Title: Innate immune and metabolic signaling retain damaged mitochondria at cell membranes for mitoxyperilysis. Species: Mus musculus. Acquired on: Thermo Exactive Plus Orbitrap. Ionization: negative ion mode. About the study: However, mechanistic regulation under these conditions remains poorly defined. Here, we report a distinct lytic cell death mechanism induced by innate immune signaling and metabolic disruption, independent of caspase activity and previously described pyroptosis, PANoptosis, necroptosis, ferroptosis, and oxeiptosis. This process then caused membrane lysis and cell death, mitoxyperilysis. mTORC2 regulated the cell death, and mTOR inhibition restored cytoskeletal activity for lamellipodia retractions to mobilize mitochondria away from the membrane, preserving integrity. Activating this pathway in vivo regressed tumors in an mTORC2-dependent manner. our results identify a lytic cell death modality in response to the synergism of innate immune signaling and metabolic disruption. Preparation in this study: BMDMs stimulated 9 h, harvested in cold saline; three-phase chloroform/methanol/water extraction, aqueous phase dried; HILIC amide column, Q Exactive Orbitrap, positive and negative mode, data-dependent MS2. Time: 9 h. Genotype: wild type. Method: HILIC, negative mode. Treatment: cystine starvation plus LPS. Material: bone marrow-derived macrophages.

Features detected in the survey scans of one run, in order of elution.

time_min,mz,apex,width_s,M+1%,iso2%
2.28,232.995,4.1e4,13,-,-
2.28,210.983,4.0e4,13,-,-
2.28,220.968,3.9e4,13,-,-
2.32,203.002,7.3e5,15,6,2
2.32,321.210,5.1e5,10,14,3
2.32,309.174,4.1e5,10,12,-
2.32,279.163,3.0e5,12,9,-
2.32,313.108,1.3e5,12,13,-
2.32,307.194,1.3e5,10,-,-
2.32,337.205,1.3e5,10,18,-
2.32,197.020,1.3e5,18,-,-
2.32,183.015,1.0e5,8,-,-
2.32,79.957,9.7e4,20,-,-
2.32,423.278,8.5e4,10,-,-
2.32,197.031,7.8e4,10,-,-
2.32,395.247,7.7e4,10,-,-
2.32,234.960,7.6e4,12,-,-
2.32,381.231,7.2e4,10,-,-
2.32,305.179,5.6e4,10,-,-
2.32,236.957,5.2e4,10,-,-
2.32,211.047,4.7e4,10,-,-
2.32,198.983,4.1e4,12,-,-
2.36,353.200,9.5e4,12,-,-
2.36,168.999,8.1e4,10,-,-
2.36,269.139,5.8e4,15,-,-
2.36,367.216,4.2e4,10,-,-
2.40,146.908,3.1e5,15,-,-
2.40,237.116,1.1e5,12,-,-
2.40,148.906,1.0e5,12,-,-
2.40,154.984,7.1e4,15,-,-
2.40,140.035,5.5e4,15,-,-
2.40,397.226,5.1e4,10,-,-
2.40,178.880,5.0e4,10,-,-
2.40,251.132,4.9e4,10,-,-
2.40,215.002,4.8e4,25,-,-
2.40,351.127,4.1e4,12,-,-
2.44,181.018,3.7e5,30,5,-
2.44,209.085,3.1e5,12,-,-
2.44,223.101,1.7e5,12,-,-
2.44,167.002,1.2e5,18,-,-
2.44,463.288,9.3e4,10,-,-
2.44,252.073,8.0e4,10,-,-
2.44,375.021,6.7e4,12,-,-
2.44,305.045,5.8e4,10,16,-
2.44,229.054,5.2e4,15,-,-
2.44,230.012,4.7e4,35,-,-
2.44,547.306,4.7e4,10,-,-
2.44,188.002,4.6e4,12,-,-
2.44,218.991,3.8e4,25,-,-
2.49,162.982,7.9e5,13,-,-
2.49,118.992,7.4e5,13,-,-
2.49,183.005,7.3e5,10,5,1
2.49,281.059,5.7e5,20,22,-
2.49,251.096,3.5e5,13,10,3
2.49,181.054,2.4e5,10,5,-
2.49,168.981,1.4e5,18,-,-
2.49,216.994,1.4e5,23,-,-
2.49,195.070,6.9e4,10,-,-
2.49,155.874,6.0e4,20,-,-
2.49,279.127,5.9e4,15,-,-
2.49,282.057,3.9e4,23,27,-
2.53,265.075,1.0e6,15,9,3
2.53,351.163,1.2e5,8,22,-
2.53,281.069,9.7e4,15,-,-
2.53,231.033,8.7e4,10,-,-
2.53,79.957,8.4e4,18,-,-
2.53,100.934,5.8e4,23,-,-
2.53,250.075,5.3e4,13,-,-
2.53,166.022,5.0e4,13,-,-
2.53,493.262,5.0e4,10,29,-
2.57,226.018,2.9e5,13,6,-
2.57,239.096,9.7e4,13,-,-
2.57,96.960,9.3e4,43,-,-
2.57,305.081,4.6e4,10,-,-
2.61,212.002,9.5e5,15,6,3
2.61,152.986,1.0e5,60,-,-
2.61,199.028,4.9e4,18,-,-
2.65,196.011,1.8e5,15,-,-
2.65,273.134,1.2e5,28,13,-
2.65,481.299,1.0e5,13,35,-
2.65,119.976,8.0e4,25,-,-
2.65,167.038,7.5e4,18,-,-
2.65,223.064,4.0e4,23,-,-
2.65,265.050,3.8e4,13,-,-
2.70,242.013,3.9e5,18,7,4
2.74,236.096,5.1e5,13,6,3
2.74,222.077,2.6e5,8,-,-
2.74,483.169,4.6e4,13,27,-
2.78,339.200,9.0e5,25,18,5
2.78,154.051,9.7e4,18,7,-
2.78,272.119,8.5e4,18,19,-
2.78,287.142,6.0e4,18,29,-
2.78,153.023,4.4e4,25,-,-
2.82,141.924,1.7e5,166,-,-
2.82,305.023,6.4e4,40,10,-
2.82,280.134,5.3e4,20,23,-
2.82,223.020,5.0e4,40,-,-
2.91,188.986,1.9e5,20,4,4
2.95,273.127,9.4e5,28,22,-
2.95,213.032,3.8e5,20,8,25
2.95,197.049,1.8e5,18,5,3
2.95,274.125,7.3e4,25,21,-
2.95,163.113,5.5e4,55,-,-
2.95,407.187,3.8e4,20,20,-
2.99,139.007,4.9e5,20,3,3
2.99,191.108,1.3e5,43,11,-
2.99,181.992,8.7e4,18,-,-
2.99,393.171,6.3e4,13,22,-
2.99,183.012,3.7e4,18,-,-
3.03,241.054,4.8e4,10,-,-
3.08,68.995,5.0e5,12,-,-
3.08,397.205,8.2e4,12,-,-
3.08,99.926,5.0e4,53,-,-
3.12,124.991,1.5e5,20,-,-
3.12,183.033,8.2e4,32,-,-
3.16,389.100,1.3e5,32,-,-
3.20,197.012,1.1e5,15,-,-
3.20,293.179,1.0e5,40,19,-
3.20,307.038,6.7e4,17,-,-
3.20,215.002,6.0e4,12,-,-
3.20,103.957,5.4e4,92,-,-
3.20,283.137,4.3e4,20,-,-
3.20,193.054,3.8e4,10,-,-
3.24,637.185,3.5e5,20,35,10
3.24,310.104,1.3e5,20,14,-
3.24,250.063,1.2e5,17,-,-
3.24,161.024,1.0e5,22,-,-
3.24,306.089,9.5e4,20,-,-
3.24,447.015,7.4e4,22,-,-
3.24,187.039,6.3e4,17,-,-
3.24,61.018,5.4e4,72,-,-
3.24,263.070,5.3e4,20,-,-
3.24,76.901,4.9e4,15,-,-
3.24,250.061,4.6e4,24,-,-
3.24,155.035,4.5e4,12,-,-
3.24,407.022,4.2e4,17,-,-
3.24,72.993,4.1e4,85,-,-
3.24,396.030,3.9e4,12,-,-
3.28,204.973,1.4e5,12,-,-
3.28,207.012,9.5e4,15,-,-
3.28,315.136,8.3e4,12,-,-
3.28,307.043,4.6e4,22,-,-
3.28,206.970,4.5e4,10,-,-
3.28,306.954,4.1e4,17,-,-
3.32,399.220,4.6e4,12,-,-
3.32,306.957,4.3e4,20,-,-
3.32,213.022,3.8e4,15,-,-
3.36,277.144,1.2e5,12,23,-
3.36,473.282,6.8e4,15,-,-
3.36,365.056,5.6e4,27,21,31
3.36,441.062,5.5e4,15,-,-
3.40,60.017,1.0e5,67,-,-
3.40,111.975,9.1e4,25,-,-
3.40,244.101,6.9e4,12,-,-
3.40,99.926,4.6e4,7,-,-
3.44,79.957,6.3e4,17,-,-
3.48,166.014,2.1e5,22,8,-
3.53,71.013,4.9e4,35,-,-
3.57,115.004,1.4e5,40,3,-
3.57,392.075,7.0e4,22,19,-
3.57,155.002,4.2e4,27,-,-
3.57,116.972,3.7e4,25,-,-
3.61,141.017,9.1e5,25,3,-
3.61,297.047,8.5e5,10,2,10
3.61,165.041,7.9e5,12,3,-
3.61,239.059,6.3e5,17,4,10
3.61,223.028,4.5e5,15,4,6
3.61,298.046,1.3e5,12,-,-
3.61,129.019,1.1e5,55,-,-
3.61,240.059,7.9e4,17,-,-
3.61,371.066,7.0e4,10,-,-
3.61,166.040,5.4e4,12,-,-
3.61,149.009,5.3e4,10,-,-
3.61,224.028,4.6e4,15,-,-
3.65,313.078,2.7e5,12,5,12
3.65,121.029,1.0e5,32,8,-
3.65,91.022,7.0e4,12,-,-
3.65,314.077,4.2e4,17,-,-
3.65,305.023,3.8e4,20,-,-
3.69,125.929,2.4e5,171,-,-
3.69,301.166,1.7e5,7,-,-
3.69,339.200,1.3e5,27,19,-
3.69,357.101,9.0e4,27,19,-
3.73,585.329,1.3e5,7,-,-
3.73,85.029,5.1e4,54,-,-
3.73,306.113,4.5e4,22,-,-
3.73,648.325,3.9e4,7,-,-
3.77,143.991,1.7e5,42,-,-
3.77,249.149,1.1e5,17,16,-
3.77,119.947,5.3e4,27,-,-
3.86,443.247,2.2e5,10,-,-
3.86,416.021,2.0e5,7,-,-
3.86,158.871,9.8e4,40,-,-
3.86,506.242,5.2e4,10,-,-
3.86,160.868,4.0e4,47,-,-
3.90,313.078,2.7e5,10,-,-
3.90,375.184,1.1e5,7,-,-
3.90,154.063,8.3e4,7,-,-
3.90,314.077,5.3e4,12,-,-
3.94,156.030,6.5e4,17,-,-
3.94,219.175,5.0e4,12,-,-
3.98,180.030,4.2e4,22,-,-
4.02,61.982,5.8e4,7,-,-
4.02,62.992,4.5e4,15,-,-
4.02,61.975,4.5e4,12,-,-
4.02,62.001,4.4e4,17,-,-
4.02,225.149,4.0e4,10,-,-
4.07,240.059,4.0e5,10,5,-
4.07,125.900,2.7e5,95,-,-
4.07,224.028,1.8e5,10,-,-
4.07,169.087,1.8e5,10,-,-
4.07,248.165,5.1e4,10,-,-
4.07,275.036,4.4e4,10,-,-
4.07,275.124,4.3e4,10,-,-
4.11,125.097,6.7e4,10,-,-
4.11,126.905,6.7e4,20,-,-
4.11,197.118,5.3e4,10,-,-
4.11,259.227,3.9e4,12,-,-
4.15,195.139,5.7e5,10,10,-
4.15,437.240,3.7e5,10,-,-
4.15,61.982,5.6e4,12,-,-
4.15,61.975,5.3e4,10,-,-
4.19,301.166,1.5e5,10,11,-
4.19,127.897,1.1e5,154,-,-
4.19,361.187,8.1e4,10,-,-
4.19,62.001,6.3e4,10,-,-
4.23,193.087,2.5e5,7,-,-
4.23,199.007,7.0e4,72,-,-
4.27,62.985,3.1e5,22,-,-
4.27,61.982,7.0e4,15,-,-
4.27,62.000,6.0e4,10,-,-
4.27,415.306,4.1e4,10,-,-
4.35,126.995,4.5e5,10,5,26
4.35,259.111,7.6e4,25,-,-
4.35,61.975,7.5e4,22,-,-
4.35,137.035,6.8e4,12,-,-
4.39,195.953,7.9e4,67,-,-
4.39,191.108,6.5e4,15,-,-
4.39,227.997,6.0e4,37,-,-
4.39,61.981,4.7e4,15,-,-
4.44,317.135,7.3e5,10,-,-
4.44,213.044,3.3e5,39,7,-
4.44,61.993,1.5e5,37,-,-
4.44,155.071,1.5e5,22,9,-
4.44,61.983,1.1e5,10,-,-
4.44,62.001,9.2e4,15,-,-
4.44,61.975,7.6e4,25,-,-
4.44,136.863,4.9e4,39,-,-
4.48,62.000,1.0e5,12,-,-
4.48,61.981,8.6e4,17,-,-
4.48,201.906,8.0e4,54,-,-
4.48,316.921,6.3e4,27,-,-
4.48,401.898,5.2e4,24,-,-
4.48,265.086,5.1e4,20,-,-
4.48,134.866,4.8e4,49,-,-
4.48,137.024,4.3e4,10,-,-
4.48,162.914,4.2e4,34,-,-
4.48,315.136,3.9e4,24,14,-
4.52,132.868,1.9e5,74,-,-
4.52,231.943,1.5e5,29,-,-
4.52,599.500,1.1e5,10,-,-
4.52,134.865,1.1e5,62,-,-
4.52,61.975,9.6e4,12,-,-
4.52,212.979,8.4e4,72,-,-
4.52,134.894,7.3e4,54,-,-
4.52,146.908,4.1e4,44,-,-
4.52,61.995,3.9e4,22,-,-
4.52,221.800,3.8e4,10,-,-
4.56,62.985,5.2e5,17,-,-
4.56,209.990,5.2e5,20,5,6
4.56,161.913,3.8e5,39,-,-
4.56,180.033,2.6e5,17,-,-
4.56,61.993,1.8e5,17,-,-
4.56,212.908,1.7e5,22,-,-
4.56,61.983,1.2e5,17,-,-
4.56,62.001,1.1e5,10,-,-
4.56,185.890,9.0e4,44,-,-
4.60,150.921,2.9e5,24,-,-
4.60,221.874,2.5e5,17,-,-
4.60,248.893,2.0e5,12,-,-
4.60,152.919,1.3e5,27,-,-
4.60,159.887,9.6e4,29,-,-
4.60,214.907,7.4e4,22,-,-
4.60,250.891,6.6e4,12,-,-
4.60,238.994,4.8e4,42,-,-
4.60,194.855,4.5e4,15,-,-
4.64,165.022,5.3e5,7,8,3
4.64,153.981,4.7e5,20,-,-
4.64,281.059,3.4e5,10,23,-
4.64,61.982,2.5e5,10,-,-
4.64,223.872,1.3e5,20,-,-
4.64,61.975,1.3e5,10,-,-
4.64,62.001,1.2e5,7,-,-
4.64,186.905,1.0e5,17,-,-
4.64,239.014,8.1e4,12,-,-
4.64,290.082,6.7e4,12,33,-
4.64,422.203,6.0e4,17,-,-
4.64,422.239,5.4e4,7,-,-
4.64,241.038,5.4e4,10,-,-
4.64,61.977,4.4e4,24,-,-
4.64,282.057,4.3e4,10,-,-
4.64,61.998,4.3e4,7,-,-
4.64,61.998,4.2e4,17,-,-
4.64,225.869,4.2e4,10,-,-
4.64,468.280,4.1e4,17,18,-
4.64,169.017,4.0e4,20,-,-
4.64,454.265,3.8e4,22,-,-
4.68,256.028,5.7e5,10,-,-
4.68,263.023,5.4e5,10,-,-
4.68,155.002,3.3e5,12,-,-
4.68,185.028,3.2e5,10,-,-
4.68,155.035,1.2e5,7,-,-
4.68,287.149,6.2e4,7,-,-
4.68,197.012,4.4e4,17,-,-
4.68,209.012,4.1e4,15,-,-
4.68,255.123,4.0e4,10,-,-
4.68,251.095,4.0e4,12,-,-
4.72,149.061,6.9e5,10,6,-
4.72,156.996,2.8e5,10,-,-
4.72,241.217,2.7e5,15,-,-
4.72,151.007,1.6e5,10,-,-
4.72,225.062,1.4e5,15,-,-
4.72,166.040,8.8e4,25,-,-
4.72,189.149,8.0e4,7,-,-
4.72,185.082,7.7e4,12,-,-
4.72,258.080,7.1e4,10,-,-
4.72,169.050,5.8e4,12,-,-
4.72,132.970,5.2e4,7,-,-
4.76,228.070,7.7e5,10,8,-
4.76,339.327,4.7e5,15,21,-
4.76,182.046,3.6e5,12,7,-
4.76,174.023,2.4e5,10,-,-
4.76,83.050,2.3e5,12,-,-
4.76,199.017,8.8e4,20,-,-
4.76,141.017,8.4e4,25,-,-
4.76,164.986,8.3e4,10,-,-
4.76,297.243,4.9e4,20,-,-
4.76,146.025,4.8e4,10,-,-
4.76,279.101,4.5e4,7,-,-
4.76,476.192,4.4e4,12,-,-
4.76,297.113,4.1e4,7,-,-
4.76,152.035,3.9e4,15,-,-
4.76,138.056,3.8e4,10,-,-
4.80,199.170,8.7e5,20,10,-
4.80,217.108,7.4e5,10,7,-
4.80,164.018,6.1e5,10,-,-
4.80,249.153,4.9e5,12,9,-
4.80,197.058,4.8e5,10,6,27
4.80,136.991,4.6e5,12,-,-
4.80,449.173,4.2e5,10,21,29
4.80,127.040,3.7e5,12,-,-
4.80,133.992,3.7e5,12,-,-
4.80,165.019,2.1e5,12,-,-
4.80,199.028,1.8e5,30,-,-
4.80,325.311,1.6e5,17,22,-
4.80,94.990,1.5e5,12,-,-
4.80,483.169,1.3e5,10,-,-
4.80,235.101,7.4e4,10,-,-
4.80,175.053,4.8e4,10,-,-
4.80,96.987,4.7e4,10,-,-
4.80,213.149,3.8e4,17,-,-
4.80,206.960,3.7e4,32,-,-
4.85,197.049,9.7e5,12,5,13
4.85,434.237,6.0e5,10,23,-
4.85,311.295,3.1e5,17,21,-
4.85,410.237,2.9e5,10,-,-
4.85,697.471,2.7e5,10,45,-
4.85,183.033,1.0e5,25,-,-
4.85,120.960,6.5e4,12,-,-
4.85,211.170,5.7e4,22,-,-
4.85,99.926,4.7e4,22,-,-
4.85,446.330,4.6e4,10,-,-
4.85,258.007,4.5e4,12,-,-
4.85,309.279,4.4e4,17,-,-
4.85,307.264,3.8e4,15,-,-
4.89,239.201,1.5e5,27,16,-
4.89,247.191,1.1e5,12,-,-
4.89,135.045,1.0e5,15,-,-
4.89,436.252,1.0e5,10,-,-
4.89,195.066,9.4e4,12,-,-
4.89,305.248,9.2e4,17,27,-
4.89,329.248,8.9e4,17,23,-
4.89,412.252,7.7e4,10,-,-
4.89,408.221,7.3e4,10,-,-
4.89,297.279,6.9e4,22,26,-
4.93,241.996,8.6e5,20,16,-
4.93,121.029,8.4e5,17,-,-
4.93,303.233,4.6e5,15,19,27
4.93,213.077,3.1e5,10,-,-
4.93,242.994,3.1e5,20,18,-
4.93,386.237,2.4e5,12,29,-
4.93,125.899,1.8e5,62,-,-
4.93,155.144,1.8e5,10,-,-
4.93,182.988,1.4e5,20,-,-
4.93,198.137,9.7e4,10,-,-
4.93,567.536,7.7e4,12,40,-
4.93,231.019,7.1e4,10,-,-
4.93,374.237,7.1e4,10,-,-
4.93,167.837,6.6e4,10,-,-
4.93,384.221,6.0e4,10,-,-
